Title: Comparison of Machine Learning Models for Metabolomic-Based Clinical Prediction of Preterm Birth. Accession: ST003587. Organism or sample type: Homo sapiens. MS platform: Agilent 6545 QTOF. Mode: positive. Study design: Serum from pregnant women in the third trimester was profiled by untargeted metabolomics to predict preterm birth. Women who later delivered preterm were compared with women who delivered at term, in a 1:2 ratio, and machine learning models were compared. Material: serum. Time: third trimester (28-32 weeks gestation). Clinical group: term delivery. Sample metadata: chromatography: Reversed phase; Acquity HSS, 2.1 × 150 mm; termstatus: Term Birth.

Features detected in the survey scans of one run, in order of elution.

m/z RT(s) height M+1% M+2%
583.882 494 5.3e2 - -
418.252 495 7.6e2 - -
253.141 495 2.5e3 - -
586.360 495 1.6e3 - -
155.570 495 1.5e3 - -
176.143 495 1.3e3 - -
231.159 495 8.2e2 - -
405.188 495 7.3e2 - -
387.179 495 1.8e3 23 -
275.123 495 1.2e3 - -
213.148 495 1.1e3 - -
343.208 495 9.0e2 - -
425.135 496 1.2e3 28 -
404.206 496 1.1e3 - -
564.849 496 1.1e3 40 -
239.125 496 1.8e3 - -
586.862 496 1.1e3 - -
542.835 497 1.3e3 34 -
564.347 497 2.0e3 - -
291.205 497 7.6e2 - -
307.151 497 5.4e2 - -
542.334 498 2.2e3 - -
469.240 498 1.9e3 22 -
269.208 498 5.7e2 - -
347.180 498 1.8e3 20 -
341.163 498 1.1e3 - -
309.203 498 5.8e2 - -
517.843 498 5.7e2 59 -
191.599 498 2.7e3 21 -
171.085 498 1.2e3 - -
374.226 498 8.8e2 - -
539.856 498 5.5e2 61 -
279.155 499 5.5e2 - -
396.240 499 1.0e3 - -
440.266 499 6.9e2 - -
253.177 499 1.1e3 - -
520.321 500 2.2e3 24 -
198.185 500 1.9e3 - -
223.130 500 7.2e2 - -
495.830 500 5.8e2 - -
275.161 501 1.5e3 - -
280.189 501 8.7e2 - -
313.234 501 5.8e2 - -
725.462 501 5.7e2 - -
498.308 501 2.1e3 21 -
70.012 501 1.4e3 - -
638.414 501 6.3e2 - -
681.436 501 1.2e3 39 -
520.822 501 1.1e3 - -
235.130 501 5.4e2 - -
259.130 502 1.0e3 - -
637.411 502 2.1e3 - -
476.295 502 2.0e3 46 -
498.809 502 1.2e3 - -
412.319 502 5.8e2 - -
279.192 502 1.4e3 - -
224.604 502 9.3e2 32 -
204.090 503 2.7e3 29 -
337.197 503 6.8e2 - -
588.430 503 5.6e2 - -
291.156 503 5.3e2 - -
407.182 503 1.6e3 - -
311.145 503 7.5e2 - -
263.161 503 3.5e3 16 -
255.156 503 8.7e2 - -
221.117 503 5.6e2 - -
262.144 504 2.3e3 - -
339.153 504 2.1e3 15 -
178.581 504 1.9e3 28 -
472.302 504 1.8e3 27 -
199.093 504 1.2e3 31 -
187.586 504 7.4e2 - -
432.309 504 6.1e2 - -
161.096 504 5.6e2 - -
450.320 504 1.8e3 39 -
208.099 504 1.1e3 - -
374.163 504 7.7e2 - -
335.268 504 5.3e2 - -
463.231 504 1.7e3 27 -
294.609 504 8.0e2 43 -
414.298 504 7.2e2 - -
269.146 505 1.5e3 - -
233.153 505 7.8e2 - -
315.135 505 5.9e2 - -
231.136 505 5.3e2 - -
340.023 505 5.1e2 - -
467.167 505 3.6e3 21 -
593.386 505 3.2e3 26 -
307.048 505 1.7e3 - -
309.166 505 7.3e2 - -
114.502 505 5.5e2 - -
269.172 505 1.4e3 - -
242.070 505 1.1e3 - -
454.282 506 1.5e3 - -
172.052 506 1.3e3 - -
445.198 506 1.2e3 - -
209.117 506 1.1e3 - -
544.404 506 6.6e2 - -
251.127 507 1.6e3 - -
174.560 507 6.2e2 - -
505.970 507 5.2e2 102 -
255.099 507 5.1e2 - -
500.378 507 7.2e2 - -
454.783 507 7.3e2 - -
550.362 508 9.9e2 - -
437.192 508 1.5e3 23 -
381.223 508 7.1e2 - -
411.198 509 1.6e3 - -
281.172 509 1.4e3 - -
432.268 509 1.1e3 48 -
333.202 509 1.8e3 22 -
417.247 509 6.9e2 - -
219.174 509 5.8e2 - -
229.143 509 5.6e2 - -
410.255 510 7.6e2 - -
228.101 510 7.4e2 - -
277.104 511 6.0e2 - -
462.311 511 1.3e3 - -
363.177 511 1.1e3 - -
461.943 511 5.2e2 127 -
561.359 511 8.0e2 45 -
484.258 512 6.3e2 - -
489.302 512 7.0e2 - -
277.140 512 6.3e2 - -
535.325 512 5.4e2 - -
209.154 512 3.0e3 - -
411.234 512 9.3e2 - -
335.218 512 8.5e2 - -
659.407 512 7.5e2 74 -
231.136 513 1.6e3 - -
121.088 513 1.5e3 - -
122.096 513 1.4e3 - -
483.255 513 2.8e3 - -
305.208 513 2.0e3 - -
306.206 513 7.8e2 - -
456.352 513 7.8e2 - -
412.325 513 5.1e2 - -
615.381 514 1.5e3 - -
269.208 514 1.9e3 - -
637.896 514 7.0e2 - -
96.960 514 6.5e2 - -
130.966 515 1.1e3 - -
186.186 515 1.0e3 - -
321.166 516 5.9e2 - -
615.883 516 8.0e2 - -
513.313 516 6.5e2 56 -
563.339 516 6.8e2 - -
593.370 517 1.5e3 27 -
333.167 517 3.3e3 18 -
223.130 517 9.2e2 - -
469.287 518 1.2e3 - -
593.870 518 9.9e2 - -
372.310 518 5.1e2 - -
519.313 518 6.7e2 - -
491.299 519 9.4e2 - -
348.989 519 1.5e3 - -
411.198 519 6.7e2 - -
350.986 519 1.7e3 - -
261.145 519 7.2e2 - -
329.004 519 5.3e2 - -
327.007 519 5.2e2 - -
289.177 520 8.0e2 - -
469.788 520 6.0e2 - -
571.355 520 1.6e3 31 -
373.255 520 2.9e3 20 -
339.213 520 1.2e3 - -
422.783 520 6.0e2 - -
212.201 520 5.3e2 - -
444.796 521 5.6e2 - -
184.591 521 1.7e3 20 -
447.273 521 1.6e3 - -
571.856 522 8.6e2 - -
255.194 522 5.4e2 - -
271.190 522 1.4e3 - -
164.077 522 9.8e2 - -
345.203 522 7.9e2 - -
373.152 522 5.5e2 - -
425.260 522 1.7e3 - -
258.279 522 7.5e2 - -
447.775 522 6.7e2 - -
200.107 523 2.4e3 25 -
257.175 523 1.9e3 - -
221.151 523 1.7e3 - -
327.156 523 8.4e2 - -
220.620 523 5.2e2 - -
445.210 523 6.2e2 - -
503.318 523 5.3e2 - -
549.843 524 1.0e3 - -
475.287 524 7.1e2 - -
400.770 524 7.0e2 - -
403.749 524 8.5e2 - -
304.299 524 5.9e2 - -
363.177 525 3.0e3 22 -
664.422 525 7.0e2 - -
235.167 525 1.3e3 - -
425.762 525 9.7e2 - -
195.583 525 9.7e2 - -
179.107 525 6.9e2 - -
324.216 525 6.0e2 - -
527.830 525 9.5e2 - -
403.248 526 2.1e3 - -
276.193 526 1.4e3 - -
783.505 526 6.5e2 - -
188.070 526 6.6e2 - -
527.329 527 1.7e3 21 -
495.967 527 6.7e2 - -
621.417 528 2.9e3 29 -
381.736 528 6.7e2 - -
505.316 528 1.3e3 - -
329.229 528 1.2e3 - -
381.234 529 1.9e3 - -
739.479 529 1.3e3 - -
376.259 529 8.3e2 - -
167.078 529 5.2e2 - -
468.307 529 1.1e3 - -
393.285 529 7.5e2 - -
483.302 529 1.0e3 - -
505.817 529 7.6e2 - -
481.291 529 5.1e2 81 -
431.261 530 1.2e3 - -
357.203 530 8.8e2 - -
453.244 530 2.9e3 19 -
163.586 530 1.3e3 - -
690.497 530 5.1e2 - -
466.615 530 5.1e2 80 -
695.454 530 2.7e3 29 -
490.290 530 6.1e2 - -
160.562 531 1.1e3 - -
317.231 531 6.8e2 - -
233.587 531 6.3e2 - -
586.359 531 5.9e2 - -
254.100 531 5.4e2 - -
387.192 531 3.3e3 24 -
172.169 531 2.5e3 11 -
319.187 531 1.2e3 28 -
299.221 531 7.2e2 - -
285.106 531 5.1e2 - -
359.221 532 7.2e2 - -
181.076 532 8.3e2 - -
688.427 532 5.9e2 71 -
483.804 532 6.0e2 - -
564.347 533 8.0e2 55 -
451.940 533 5.3e2 58 -
235.130 533 5.3e2 - -
542.835 534 6.2e2 - -
89.008 534 6.1e2 - -
646.471 534 6.3e2 - -
666.414 535 8.4e2 76 -
461.289 535 8.2e2 66 -
644.903 535 5.8e2 - -
267.156 535 1.4e3 - -
251.198 535 1.1e3 - -
351.177 535 5.6e2 - -
247.167 536 2.1e3 13 -
363.177 536 8.3e2 - -
296.161 536 6.6e2 - -
325.162 536 5.8e2 - -
285.107 536 1.3e3 - -
323.146 536 1.1e3 - -
457.278 536 9.9e2 - -
289.138 536 1.9e3 - -
483.255 536 1.4e3 24 -
542.333 536 1.2e3 - -
380.255 536 9.9e2 35 -
238.111 536 9.7e2 - -
644.401 536 8.8e2 33 -
203.102 536 6.6e2 - -
197.084 536 5.9e2 - -
107.966 536 5.8e2 - -
243.090 536 5.5e2 - -
591.308 536 5.3e2 - -
411.204 537 2.6e3 22 -
271.086 537 2.4e3 18 16
519.253 537 2.3e3 30 -
299.080 537 1.2e3 - -
297.110 537 9.5e2 - -
285.145 537 8.3e2 - -
226.951 537 6.4e2 - -
341.156 537 6.2e2 - -
405.223 537 6.0e2 - -
423.234 537 5.8e2 - -
265.140 537 5.2e2 - -
353.193 537 1.9e3 - -
281.208 537 8.2e2 - -
90.976 537 7.4e2 - -
333.166 537 6.2e2 - -
259.127 537 6.2e2 - -
295.111 537 5.3e2 - -
447.195 537 2.3e3 18 -
608.404 537 1.4e3 25 -
278.208 537 1.3e3 - -
492.315 537 1.3e3 30 -
602.446 537 8.5e2 - -
357.202 537 6.6e2 - -
241.177 538 1.8e3 - -
426.253 538 8.2e2 - -
567.312 538 6.7e2 - -
221.094 538 5.1e2 - -
465.245 538 2.5e3 20 -
420.258 538 2.1e3 28 -
645.323 538 2.0e3 32 -
623.341 538 1.3e3 32 -
257.121 538 8.7e2 - -
331.148 538 8.7e2 - -
403.238 538 7.1e2 - -
622.890 538 6.7e2 50 -
395.230 539 8.7e2 - -
209.189 539 1.1e3 - -
517.843 539 6.2e2 - -
495.830 539 9.9e2 - -
261.145 539 5.6e2 - -
514.315 540 1.2e3 - -
281.138 540 6.6e2 - -
846.440 540 5.7e2 - -
494.252 540 2.1e3 31 -
119.086 540 1.6e3 - -
520.321 540 1.6e3 62 -
234.148 540 2.2e3 - -
498.810 540 1.3e3 - -
622.388 540 9.9e2 - -
558.420 540 9.9e2 37 -
135.080 540 5.8e2 - -
188.143 540 5.6e2 - -
330.336 540 5.1e2 - -
227.083 541 1.1e3 - -
295.189 541 1.5e3 18 -
490.289 541 3.3e3 - -
253.631 541 2.1e3 25 -
187.586 542 8.8e2 - -
469.239 542 5.5e2 - -
515.316 542 7.4e2 - -
439.273 542 5.9e2 - -
297.240 542 5.9e2 - -
271.130 542 5.4e2 - -
498.307 542 2.2e3 - -
293.150 542 8.0e2 - -
491.293 542 7.9e2 - -
255.193 542 7.5e2 - -
529.336 543 1.0e3 - -
476.796 543 1.3e3 - -
600.375 543 1.2e3 57 -
186.185 543 1.0e3 - -
176.143 543 2.4e3 12 -
474.319 543 5.4e2 - -
547.345 544 8.2e2 - -
239.162 544 6.4e2 - -
578.864 544 6.4e2 - -
476.295 544 3.0e3 - -
224.143 544 1.2e3 - -
122.096 545 1.5e3 - -
578.362 545 1.2e3 - -
473.817 545 1.1e3 - -
619.400 545 6.6e2 - -
121.088 545 1.2e3 - -
451.163 546 5.8e2 - -
275.161 546 1.0e3 - -
279.193 547 1.0e3 - -
317.247 547 6.0e2 - -
451.804 547 1.3e3 - -
405.224 547 1.3e3 - -
514.393 547 9.6e2 - -
251.163 547 9.5e2 - -
473.145 547 5.9e2 - -
556.349 548 1.0e3 - -
452.305 548 6.5e2 - -
443.290 548 5.4e2 - -
276.195 548 1.5e3 - -
335.218 548 8.9e2 - -
497.271 549 2.2e3 22 -
307.224 549 9.9e2 - -
430.292 549 6.5e2 - -
255.156 549 5.3e2 - -
494.322 549 1.1e3 29 -
329.207 549 6.3e2 - -
540.304 550 1.1e3 37 -
841.547 550 7.6e2 - -
637.394 550 6.9e2 64 -
518.323 550 3.7e3 - -
429.791 550 1.3e3 - -
278.639 550 1.0e3 - -
335.161 550 3.1e3 20 -
425.214 550 2.3e3 18 -
445.198 551 9.4e2 - -
259.166 551 5.4e2 - -
615.381 552 1.1e3 62 -
470.367 552 8.3e2 - -
534.838 552 5.2e2 - -
407.778 552 1.1e3 - -
290.639 552 8.9e2 - -
235.167 552 8.1e2 - -
556.851 552 6.1e2 - -
485.963 552 5.2e2 - -
564.304 552 9.1e2 - -
542.323 553 3.0e3 29 -
242.117 553 2.9e3 28 -
324.141 553 2.0e3 17 -
365.171 553 1.3e3 24 -
427.268 553 1.5e3 24 -
483.226 553 9.8e2 - -
489.242 553 9.4e2 - -
